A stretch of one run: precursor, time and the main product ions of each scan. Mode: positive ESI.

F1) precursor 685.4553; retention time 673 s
685.4301 = 100.0

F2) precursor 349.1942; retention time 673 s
123.0402 = 33.5, 151.0559 = 34.4, 191.8536 = 51.2, 291.1534 = 48.8, 293.1413 = 54.9, 347.1325 = 39.5, 347.1652 = 100.0, 347.2180 = 29.8

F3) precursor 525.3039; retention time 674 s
90.9744 = 13.8, 123.0422 = 15.6, 212.9999 = 15.8, 251.1226 = 14.7, 252.0917 = 17.8, 265.1434 = 20.7, 279.1522 = 13.8, 395.1285 = 13.1, 463.2377 = 13.1, 465.2428 = 14.9, 507.4179 = 14.4, 522.5941 = 71.3, 523.2723 = 100.0, 523.5955 = 35.5

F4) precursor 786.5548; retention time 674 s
122.0962 = 12.8, 124.0864 = 100.0, 125.0875 = 4.9, 439.1993 = 2.5, 495.2655 = 7.1, 496.2630 = 3.6, 551.3239 = 23.6, 552.3282 = 9.3, 553.3267 = 3.9, 607.3881 = 31.5, 608.3895 = 20.9, 609.3932 = 3.3, 663.4479 = 40.8, 664.4519 = 17.5, 665.4536 = 4.6, 666.4581 = 2.7, 783.1758 = 2.0

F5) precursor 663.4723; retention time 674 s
123.0409 = 3.4, 237.1126 = 3.1, 281.0929 = 3.3, 331.1470 = 2.9, 363.1743 = 3.9, 439.2005 = 30.7, 440.2046 = 3.4, 495.2615 = 99.2, 496.2672 = 36.5, 497.2665 = 8.9, 551.3256 = 100.0, 552.3296 = 39.1, 553.3218 = 5.6, 607.3857 = 37.4, 608.3914 = 25.4, 609.3851 = 3.2, 661.4208 = 5.4, 661.4565 = 4.4

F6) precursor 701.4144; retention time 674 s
309.1254 = 48.7, 311.3002 = 39.3, 355.0668 = 44.7, 663.4332 = 42.0, 698.7156 = 38.0, 699.3629 = 100.0

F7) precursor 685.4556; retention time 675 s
685.4299 = 100.0

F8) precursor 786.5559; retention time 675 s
122.0954 = 13.3, 124.0861 = 100.0, 125.0883 = 8.6, 495.2618 = 9.0, 496.2646 = 3.2, 551.3237 = 24.2, 552.3275 = 9.8, 607.3854 = 34.2, 608.3892 = 13.8, 609.3953 = 4.3, 663.4457 = 37.2, 664.4517 = 20.5, 665.4509 = 4.2

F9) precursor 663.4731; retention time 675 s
383.1379 = 2.8, 439.2016 = 22.3, 440.2023 = 8.8, 495.2632 = 100.0, 496.2660 = 34.8, 497.2668 = 6.4, 551.3235 = 77.7, 552.3270 = 25.5, 553.3339 = 6.6, 607.3868 = 56.0, 608.3920 = 24.4, 609.3890 = 8.5, 661.3862 = 2.4

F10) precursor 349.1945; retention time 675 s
107.9661 = 29.8, 179.0672 = 46.1, 235.0893 = 37.7, 293.1328 = 65.4, 347.1737 = 100.0

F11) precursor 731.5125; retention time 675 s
69.0443 = 7.6, 685.4279 = 3.8, 686.4341 = 64.0, 687.4366 = 100.0, 688.4448 = 18.4, 689.4415 = 3.2, 729.3796 = 5.0

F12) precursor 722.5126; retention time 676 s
495.2644 = 6.3, 551.3252 = 10.8, 552.3278 = 3.1, 607.3863 = 9.3, 608.3890 = 3.6, 663.4483 = 7.6, 664.4487 = 3.0, 685.4302 = 100.0, 686.4342 = 28.5

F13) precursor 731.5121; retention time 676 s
69.0438 = 3.6, 123.0412 = 2.3, 551.3257 = 2.4, 685.4277 = 5.3, 686.4318 = 53.9, 687.4371 = 100.0, 688.4417 = 20.0, 729.3773 = 4.6

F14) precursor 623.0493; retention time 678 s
181.0812 = 8.3, 252.1317 = 8.6, 337.1726 = 10.8, 393.9641 = 10.6, 415.9786 = 11.5, 475.9920 = 8.7, 477.9854 = 27.7, 478.9941 = 10.1, 484.2198 = 7.9, 540.0025 = 100.0, 558.0126 = 42.8, 559.0123 = 9.7, 582.8283 = 9.0, 621.3836 = 12.1, 621.4283 = 8.6

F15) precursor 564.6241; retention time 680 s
116.0702 = 35.6, 237.1024 = 32.8, 282.2762 = 74.0, 293.1683 = 38.4, 299.3001 = 41.2, 307.1151 = 33.4, 308.1552 = 38.4, 310.3091 = 43.0, 312.3274 = 100.0, 325.1191 = 41.8, 327.3337 = 33.4, 349.1552 = 35.0, 481.2571 = 63.3, 493.2560 = 41.2, 561.2482 = 35.0, 561.3520 = 35.6, 562.3635 = 35.0, 562.6137 = 43.0

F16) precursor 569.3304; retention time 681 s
123.0435 = 15.5, 181.0448 = 15.0, 209.0783 = 15.7, 221.0836 = 13.9, 237.1108 = 15.3, 267.1169 = 13.9, 283.2798 = 14.3, 287.1503 = 14.1, 307.1561 = 19.6, 481.2576 = 14.8, 566.6092 = 55.6, 567.2952 = 100.0, 567.5822 = 14.6, 567.6262 = 13.9

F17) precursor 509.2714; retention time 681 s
123.0398 = 66.0, 132.9873 = 44.2, 153.0510 = 37.2, 181.0815 = 41.0, 209.0734 = 49.3, 219.0963 = 49.3, 237.1053 = 73.0, 256.2642 = 38.4, 267.1177 = 37.8, 275.1573 = 36.5, 327.1962 = 48.7, 479.2336 = 44.2, 493.2132 = 50.0, 506.2535 = 64.1, 507.2572 = 100.0

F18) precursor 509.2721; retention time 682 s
123.0447 = 48.6, 137.0584 = 47.9, 141.0555 = 51.4, 193.0834 = 57.6, 205.0875 = 52.1, 209.0797 = 96.5, 223.0912 = 45.1, 283.2648 = 62.5, 293.1400 = 41.7, 308.1562 = 42.4, 353.1574 = 49.3, 370.0887 = 47.2, 441.2007 = 60.4, 480.2484 = 47.9, 506.2599 = 82.0, 506.3488 = 43.0, 507.2524 = 100.0, 507.2818 = 85.4

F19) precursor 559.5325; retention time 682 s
115.9625 = 45.0, 123.0396 = 100.0, 196.1121 = 44.2, 226.9486 = 61.2, 251.1218 = 45.0, 557.3846 = 44.2, 557.4539 = 55.8

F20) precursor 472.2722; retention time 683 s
271.1121 = 83.5, 336.9839 = 47.1, 431.2443 = 47.9, 437.2227 = 49.6, 469.2033 = 85.9, 469.2676 = 52.1, 469.3210 = 85.1, 469.3677 = 50.4, 470.3128 = 100.0

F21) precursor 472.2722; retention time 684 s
132.9857 = 85.2, 139.9919 = 91.3, 237.1074 = 100.0, 253.1033 = 91.3, 336.9822 = 70.3, 385.1549 = 90.1, 395.1643 = 83.9, 469.2423 = 91.3, 469.3065 = 79.0

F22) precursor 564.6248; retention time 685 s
123.0444 = 30.1, 179.0717 = 23.7, 223.0970 = 42.1, 267.1230 = 23.1, 282.2785 = 23.7, 291.1592 = 23.4, 298.3491 = 31.8, 299.3029 = 25.4, 312.3189 = 27.4, 313.3269 = 38.1, 322.1629 = 22.7, 387.1993 = 22.4, 561.3179 = 35.4, 561.3826 = 49.5, 561.5203 = 100.0, 562.2736 = 30.4, 562.4048 = 24.4, 562.5035 = 23.4

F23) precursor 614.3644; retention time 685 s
123.0431 = 12.5, 163.0689 = 11.6, 175.9561 = 15.0, 267.0920 = 11.3, 323.1440 = 15.4, 459.1590 = 10.7, 611.3372 = 100.0, 611.4538 = 10.7, 612.3256 = 36.3, 612.4430 = 12.3

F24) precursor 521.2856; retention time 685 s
89.0604 = 12.9, 90.9774 = 26.3, 123.0397 = 12.4, 158.9629 = 12.4, 272.3342 = 12.4, 335.1924 = 15.4, 349.1715 = 15.0, 435.2188 = 14.6, 461.2468 = 22.7, 518.2100 = 16.1, 519.2596 = 100.0, 519.3699 = 19.3

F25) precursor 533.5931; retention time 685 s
90.9763 = 2.5, 158.9638 = 3.1, 168.9801 = 2.3, 205.0828 = 3.3, 237.1091 = 4.0, 254.2823 = 2.8, 281.2955 = 12.7, 282.2781 = 100.0, 282.3548 = 2.1, 283.2726 = 2.8, 284.3257 = 2.9, 299.3043 = 14.3, 310.3068 = 7.1, 331.1792 = 2.1, 465.2354 = 2.7, 530.7764 = 4.1, 531.2000 = 2.3

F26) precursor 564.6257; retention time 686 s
90.9741 = 13.3, 123.0417 = 12.5, 135.0770 = 14.1, 239.0548 = 13.5, 282.2779 = 28.7, 309.3009 = 12.1, 310.3073 = 17.7, 312.3230 = 41.2, 313.3300 = 12.9, 421.2106 = 16.2, 429.0332 = 14.1, 501.2187 = 12.5, 522.5999 = 12.3, 561.2416 = 13.9, 561.3946 = 19.3, 561.4599 = 12.7, 561.5209 = 100.0, 562.5145 = 32.0

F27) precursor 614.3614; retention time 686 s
123.0400 = 26.9, 146.9983 = 14.8, 175.9517 = 15.2, 311.1444 = 15.5, 341.1562 = 18.2, 354.9840 = 15.2, 385.1323 = 16.5, 415.1914 = 14.0, 432.3164 = 13.8, 437.1919 = 16.5, 611.3440 = 100.0, 612.3303 = 43.1

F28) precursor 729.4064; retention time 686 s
155.0021 = 2.6, 226.9472 = 3.6, 437.1914 = 2.7, 569.3102 = 3.9, 570.9802 = 2.6, 591.3226 = 3.1, 685.4309 = 100.0, 686.4341 = 36.5, 687.4307 = 12.4, 688.4316 = 3.5, 692.8837 = 3.3

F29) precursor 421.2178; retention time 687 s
90.9786 = 83.2, 155.0647 = 61.7, 184.8857 = 64.5, 205.0848 = 53.3, 209.0787 = 94.4, 223.0962 = 58.9, 259.0908 = 61.7, 265.1417 = 56.1, 363.1688 = 75.7, 377.1566 = 59.8, 418.2076 = 72.9, 419.2615 = 100.0

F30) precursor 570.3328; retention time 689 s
82.9453 = 18.1, 123.0404 = 20.7, 235.1329 = 18.8, 309.1277 = 25.9, 351.1775 = 22.6, 497.2597 = 14.0, 567.2893 = 100.0, 568.2679 = 18.3

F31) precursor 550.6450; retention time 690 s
107.9694 = 21.9, 121.0660 = 24.8, 123.0405 = 26.3, 158.9629 = 36.1, 267.1144 = 23.0, 281.1321 = 23.4, 289.1770 = 33.9, 298.3431 = 20.8, 307.1113 = 22.6, 363.1810 = 33.9, 481.1912 = 26.3, 481.2588 = 100.0, 482.2680 = 21.2, 516.2794 = 21.5, 547.5905 = 21.5, 548.6033 = 27.7

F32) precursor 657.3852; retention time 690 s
123.0439 = 44.7, 139.0441 = 37.9, 307.1517 = 36.8, 323.1408 = 32.6, 427.1983 = 30.0, 655.3123 = 100.0, 655.5163 = 42.1

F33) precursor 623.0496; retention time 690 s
90.9762 = 13.4, 123.0446 = 18.7, 197.0805 = 18.3, 235.1457 = 13.0, 245.9380 = 14.5, 251.1323 = 15.8, 291.1198 = 16.2, 330.1097 = 13.0, 393.2131 = 12.4, 413.9713 = 13.7, 453.2437 = 11.8, 455.9809 = 12.8, 475.9780 = 12.4, 477.9865 = 34.9, 540.0076 = 100.0, 558.0121 = 22.9, 621.3138 = 12.4, 621.4052 = 16.8

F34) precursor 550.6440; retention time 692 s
107.9664 = 22.6, 123.0787 = 20.1, 153.0529 = 22.3, 163.0702 = 22.3, 193.0778 = 27.9, 221.1136 = 21.1, 237.1095 = 21.7, 298.3452 = 35.0, 299.3458 = 27.9, 323.1037 = 20.1, 333.1172 = 19.8, 344.2207 = 21.7, 381.1833 = 18.9, 381.2401 = 18.6, 481.2630 = 100.0, 523.2725 = 18.6, 548.2815 = 22.0, 548.3363 = 32.2

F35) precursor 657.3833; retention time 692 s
123.0393 = 53.5, 132.9886 = 65.9, 197.0789 = 66.5, 251.1235 = 67.6, 295.1125 = 34.7, 325.1306 = 44.7, 353.1541 = 34.7, 431.1789 = 35.3, 481.2597 = 50.6, 569.3107 = 56.5, 615.0555 = 35.9, 624.3279 = 42.4, 654.5869 = 34.1, 655.3564 = 100.0, 655.5536 = 50.0

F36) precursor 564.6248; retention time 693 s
115.9613 = 12.6, 123.0409 = 21.1, 209.0795 = 21.1, 247.0923 = 16.0, 251.0900 = 13.9, 282.2750 = 13.0, 299.3078 = 14.3, 310.3053 = 24.9, 312.3235 = 100.0, 313.3306 = 13.7, 321.1611 = 13.4, 343.1834 = 14.9, 501.4251 = 16.0, 522.5933 = 19.4, 561.2461 = 15.8, 561.3993 = 26.6, 561.5211 = 24.1, 562.3687 = 13.4

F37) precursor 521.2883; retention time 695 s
90.9742 = 16.6, 123.0401 = 18.8, 193.0849 = 16.3, 197.0788 = 18.4, 273.1403 = 14.7, 277.1362 = 15.4, 293.1327 = 16.1, 317.1696 = 17.2, 321.1624 = 13.1, 459.3462 = 18.1, 463.2191 = 15.6, 463.2647 = 15.6, 518.2945 = 15.4, 519.2563 = 100.0

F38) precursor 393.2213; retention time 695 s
90.9750 = 9.5, 123.0406 = 11.1, 137.0636 = 11.4, 179.0663 = 10.7, 190.9755 = 10.0, 251.1249 = 19.2, 275.1613 = 10.9, 277.1407 = 12.5, 305.1704 = 11.8, 391.1550 = 9.7, 391.2010 = 100.0

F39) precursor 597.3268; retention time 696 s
123.0400 = 66.1, 124.0845 = 78.5, 153.0507 = 44.0, 295.1560 = 46.4, 311.3169 = 41.1, 323.1488 = 38.7, 325.1214 = 37.5, 353.1577 = 44.0, 435.2548 = 41.7, 527.2862 = 37.5, 560.3030 = 61.9, 560.8047 = 42.8, 594.2903 = 54.7, 594.5786 = 35.1, 595.2548 = 55.9, 595.3082 = 100.0, 595.3845 = 38.1, 595.4696 = 44.6

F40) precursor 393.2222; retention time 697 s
90.9772 = 27.7, 123.0441 = 33.0, 237.1076 = 20.0, 255.0546 = 29.1, 335.1779 = 17.0, 337.1583 = 29.9, 375.1776 = 17.9, 391.2016 = 100.0

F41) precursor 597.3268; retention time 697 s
123.0357 = 37.3, 181.0826 = 33.7, 197.0755 = 34.3, 226.9522 = 40.3, 279.1598 = 82.3, 295.1151 = 40.3, 355.1682 = 47.4, 441.2188 = 35.5, 560.2973 = 43.8, 594.2958 = 90.6, 595.3018 = 84.6, 595.3751 = 100.0

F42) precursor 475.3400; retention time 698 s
89.0583 = 36.8, 174.0106 = 40.2, 237.1064 = 56.3, 278.1460 = 36.2, 279.1158 = 51.2, 291.1588 = 44.3, 389.3006 = 35.6, 403.2070 = 35.6, 417.2001 = 32.8, 472.2618 = 82.2, 472.7522 = 42.0, 473.2000 = 81.0, 473.2993 = 47.7, 473.3437 = 100.0

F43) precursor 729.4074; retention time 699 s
227.0566 = 5.9, 369.1487 = 3.9, 383.2761 = 5.5, 395.1988 = 5.6, 412.1073 = 4.0, 685.4280 = 100.0, 686.4355 = 49.8, 687.4414 = 12.8, 727.3760 = 6.3

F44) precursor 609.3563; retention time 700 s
47.0326 = 15.3, 90.9757 = 16.2, 177.0872 = 16.9, 235.1248 = 20.7, 237.1069 = 17.6, 267.1155 = 18.4, 283.2653 = 27.1, 323.1441 = 15.6, 335.0985 = 14.7, 525.2833 = 21.1, 574.3882 = 13.3, 606.3120 = 22.2, 607.3121 = 100.0

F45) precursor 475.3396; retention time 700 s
173.0734 = 35.6, 193.0861 = 48.1, 249.1558 = 38.8, 305.1388 = 54.4, 307.1161 = 53.1, 417.2168 = 51.9, 473.2753 = 51.2, 473.3304 = 100.0

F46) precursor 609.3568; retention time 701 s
123.0415 = 15.8, 237.1110 = 16.8, 249.1119 = 17.6, 265.1407 = 22.1, 305.0938 = 24.6, 323.1464 = 19.3, 344.2118 = 17.3, 463.3145 = 14.3, 525.2784 = 19.1, 539.2634 = 16.8, 545.2230 = 15.6, 606.3865 = 24.4, 606.6593 = 15.6, 607.3222 = 100.0, 607.4031 = 27.4

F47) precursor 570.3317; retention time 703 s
90.9767 = 13.6, 132.9888 = 14.5, 195.0934 = 17.0, 223.0989 = 18.6, 237.1087 = 13.6, 330.9677 = 14.8, 441.2379 = 13.4, 566.4890 = 13.9, 566.6109 = 29.5, 567.2418 = 25.9, 567.2852 = 51.9, 567.6119 = 100.0, 568.2260 = 14.5, 568.3077 = 21.7, 568.5526 = 34.7

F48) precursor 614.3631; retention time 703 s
123.0411 = 21.6, 249.1080 = 15.8, 249.1431 = 14.7, 267.1184 = 13.5, 283.2624 = 16.1, 309.1280 = 20.0, 329.1513 = 19.7, 385.0067 = 16.7, 425.2132 = 13.3, 611.3347 = 100.0, 612.3257 = 47.5

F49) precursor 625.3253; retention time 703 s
123.0433 = 6.2, 219.0172 = 3.7, 311.2958 = 3.8, 351.1831 = 3.9, 373.9650 = 3.4, 393.9671 = 3.8, 415.9756 = 4.4, 455.9804 = 8.2, 477.9836 = 4.4, 540.0022 = 22.7, 554.2776 = 3.1, 558.0137 = 6.2, 570.3102 = 3.4, 622.0212 = 100.0, 623.0247 = 41.8, 623.3077 = 4.6, 623.4268 = 3.2, 623.5124 = 5.3

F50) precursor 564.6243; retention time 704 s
312.3233 = 100.0, 313.3254 = 30.8, 522.5935 = 21.1, 523.5977 = 10.3

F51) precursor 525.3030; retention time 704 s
123.0381 = 19.7, 165.0534 = 20.7, 195.1042 = 13.6, 237.1037 = 15.8, 251.1230 = 13.6, 295.1530 = 13.3, 522.3739 = 11.7, 522.5310 = 12.1, 522.5946 = 100.0, 523.2197 = 12.5, 523.2823 = 64.7, 523.5898 = 41.5

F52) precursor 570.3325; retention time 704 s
123.0417 = 15.1, 132.9857 = 16.7, 153.0945 = 15.1, 158.9665 = 14.9, 179.0675 = 18.1, 197.0762 = 14.4, 226.9550 = 15.4, 251.1226 = 31.2, 297.1277 = 15.4, 313.3221 = 14.0, 566.6067 = 39.9, 567.2590 = 22.9, 567.2966 = 78.5, 567.6143 = 100.0, 568.2890 = 41.3

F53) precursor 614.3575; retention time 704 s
181.0863 = 13.6, 214.0097 = 11.8, 335.2213 = 13.2, 349.1617 = 12.8, 423.2053 = 14.4, 516.2817 = 19.4, 582.3270 = 13.8, 610.3295 = 28.7, 611.3286 = 100.0, 612.3212 = 21.7

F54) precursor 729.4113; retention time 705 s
137.0532 = 5.6, 295.1487 = 10.5, 317.9731 = 5.3, 384.2144 = 5.5, 525.2809 = 10.4, 585.4956 = 5.1, 685.4263 = 100.0, 686.4306 = 66.8, 687.4402 = 10.7, 725.6395 = 5.1, 726.3704 = 6.3, 727.3796 = 8.2

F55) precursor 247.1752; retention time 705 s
66.0337 = 10.1, 83.0583 = 5.6, 107.0610 = 30.6, 124.0861 = 100.0, 125.0866 = 5.1, 148.0874 = 20.5, 149.0895 = 5.3, 165.1142 = 6.2

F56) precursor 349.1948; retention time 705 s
207.0644 = 26.7, 235.0933 = 34.8, 293.1364 = 61.6, 347.1669 = 100.0

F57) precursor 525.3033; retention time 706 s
123.0403 = 17.2, 163.0713 = 19.3, 175.0326 = 16.8, 226.9514 = 17.8, 267.1247 = 18.0, 277.1336 = 16.4, 321.1286 = 13.8, 482.9990 = 15.3, 522.5496 = 19.7, 522.5910 = 100.0, 523.2675 = 65.4, 523.5926 = 40.8, 523.7803 = 14.0

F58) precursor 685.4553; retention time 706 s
123.0387 = 100.0, 177.0839 = 45.8, 217.1061 = 49.6, 226.9556 = 56.4, 303.1605 = 54.9, 329.1609 = 49.6, 533.0298 = 44.4, 675.7289 = 45.1, 683.4407 = 54.1, 683.5455 = 45.1

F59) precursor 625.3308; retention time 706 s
123.0387 = 3.6, 209.0737 = 3.4, 223.0614 = 2.6, 301.0621 = 3.8, 325.1297 = 2.8, 329.1523 = 2.9, 331.9507 = 4.2, 465.7462 = 2.6, 475.9940 = 2.9, 477.9811 = 9.5, 539.9983 = 7.4, 541.0020 = 6.2, 558.0005 = 4.0, 622.0204 = 100.0, 623.0226 = 24.8, 623.3170 = 3.6, 623.3531 = 3.5, 623.5278 = 4.9

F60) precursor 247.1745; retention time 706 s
83.0592 = 4.8, 107.0602 = 12.7, 124.0861 = 100.0, 125.0910 = 8.4, 148.0873 = 20.5, 165.1151 = 4.9

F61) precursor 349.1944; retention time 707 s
175.0343 = 29.9, 235.0933 = 100.0, 268.0608 = 22.0, 291.1519 = 32.3, 293.1308 = 26.8, 347.1726 = 50.2

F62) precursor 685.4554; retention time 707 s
90.9753 = 69.8, 307.1520 = 100.0, 323.1465 = 71.9, 345.1504 = 63.6, 401.1346 = 68.8, 614.3337 = 92.7, 615.3340 = 71.9, 683.3051 = 78.2, 683.3605 = 91.7, 683.6002 = 88.6

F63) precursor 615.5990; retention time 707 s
90.9760 = 6.0, 233.1112 = 3.3, 255.1188 = 3.4, 265.1057 = 5.3, 297.1252 = 2.9, 612.3208 = 5.8, 612.6536 = 2.8, 613.1772 = 4.1, 613.2185 = 3.3, 613.3339 = 100.0

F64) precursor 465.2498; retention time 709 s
90.9763 = 79.3, 177.0867 = 48.5, 193.0789 = 45.4, 221.1204 = 44.6, 223.0959 = 54.6, 235.0950 = 83.1, 237.1124 = 64.6, 238.1244 = 49.2, 248.9867 = 58.5, 293.1324 = 90.8, 349.1554 = 88.5, 405.1799 = 53.9, 419.2230 = 48.5, 462.2202 = 53.1, 463.2206 = 100.0, 463.2771 = 90.8

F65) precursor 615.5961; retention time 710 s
103.0132 = 3.1, 235.1239 = 2.5, 409.1798 = 2.7, 613.2465 = 3.4, 613.3337 = 100.0, 613.4258 = 3.2, 613.4785 = 3.4

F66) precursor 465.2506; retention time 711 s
123.0410 = 55.0, 181.0806 = 56.4, 193.0829 = 64.3, 235.1286 = 65.0, 237.1121 = 80.0, 247.1670 = 42.2, 251.1238 = 47.1, 295.1462 = 41.5, 329.0161 = 43.6, 363.2074 = 42.2, 367.1544 = 62.9, 405.1889 = 63.6, 407.2361 = 50.7, 462.2287 = 100.0, 463.2112 = 97.9, 463.3005 = 44.3, 463.3300 = 56.4

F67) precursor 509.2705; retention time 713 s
123.0395 = 72.8, 158.9608 = 35.5, 173.0802 = 31.3, 181.0790 = 27.7, 197.0781 = 30.9, 237.1059 = 30.9, 247.1706 = 28.1, 277.1387 = 41.5, 279.1198 = 27.7, 307.1542 = 31.8, 327.1770 = 35.9, 337.1725 = 30.4, 377.1899 = 29.5, 506.2499 = 54.9, 506.3938 = 29.5, 507.2481 = 100.0, 507.3256 = 52.5

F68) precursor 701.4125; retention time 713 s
133.0835 = 68.0, 209.0804 = 55.8, 226.9504 = 100.0, 343.0080 = 43.5, 361.0099 = 43.5, 569.3108 = 41.5, 671.3652 = 40.1, 698.6692 = 42.9, 699.3644 = 60.6

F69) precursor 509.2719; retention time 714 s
123.0399 = 71.2, 132.9858 = 40.4, 209.0856 = 49.3, 251.0874 = 42.5, 255.0809 = 54.1, 275.1570 = 47.2, 337.1986 = 41.1, 438.2347 = 78.7, 449.2288 = 45.2, 506.2556 = 100.0, 507.2287 = 90.4, 507.3188 = 82.8, 507.7552 = 45.9

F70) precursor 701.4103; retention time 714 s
184.8918 = 29.1, 221.7853 = 28.1, 223.0624 = 57.3, 263.2142 = 30.6, 311.1413 = 30.6, 445.1250 = 31.1, 637.0092 = 29.6, 699.3596 = 100.0, 699.6138 = 35.0

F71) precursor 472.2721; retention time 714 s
123.0434 = 68.9, 209.0742 = 52.0, 213.0098 = 49.3, 235.1249 = 41.9, 336.9873 = 56.7, 363.1699 = 41.2, 405.1471 = 56.7, 411.1996 = 41.9, 469.2396 = 100.0, 469.3109 = 89.8, 470.2545 = 50.0, 470.3062 = 57.4

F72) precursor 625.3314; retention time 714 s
153.0539 = 2.4, 226.9526 = 2.9, 274.1524 = 2.4, 293.1371 = 2.5, 295.1216 = 2.2, 353.9528 = 2.1, 393.9727 = 2.1, 415.9642 = 2.4, 455.9802 = 4.1, 475.9859 = 2.8, 477.9849 = 3.1, 539.9992 = 12.7, 541.0052 = 3.4, 558.0084 = 3.1, 622.0203 = 100.0, 623.0262 = 22.5, 623.2977 = 3.6, 623.4026 = 2.7

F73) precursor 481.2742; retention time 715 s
107.9653 = 13.7, 177.0858 = 13.2, 179.0665 = 40.4, 179.1013 = 21.5, 181.0785 = 24.2, 209.0760 = 13.0, 215.0629 = 13.2, 235.0897 = 32.0, 235.1319 = 29.7, 237.1114 = 22.1, 249.1101 = 16.2, 251.1228 = 17.8, 283.0894 = 13.0, 293.1370 = 25.6, 349.1680 = 15.3, 395.2135 = 13.0, 479.2405 = 100.0, 479.3170 = 20.1

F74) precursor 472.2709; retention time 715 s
90.9774 = 61.2, 123.0407 = 34.5, 149.0545 = 32.5, 181.0838 = 32.0, 237.1109 = 45.2, 267.1149 = 40.3, 339.1407 = 34.5, 469.2796 = 48.1, 469.3124 = 100.0, 470.2273 = 34.0, 470.3082 = 48.1, 470.3624 = 28.6

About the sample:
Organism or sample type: Homo sapiens
Mass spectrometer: maXis
Material: standard mix
Run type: standard
Data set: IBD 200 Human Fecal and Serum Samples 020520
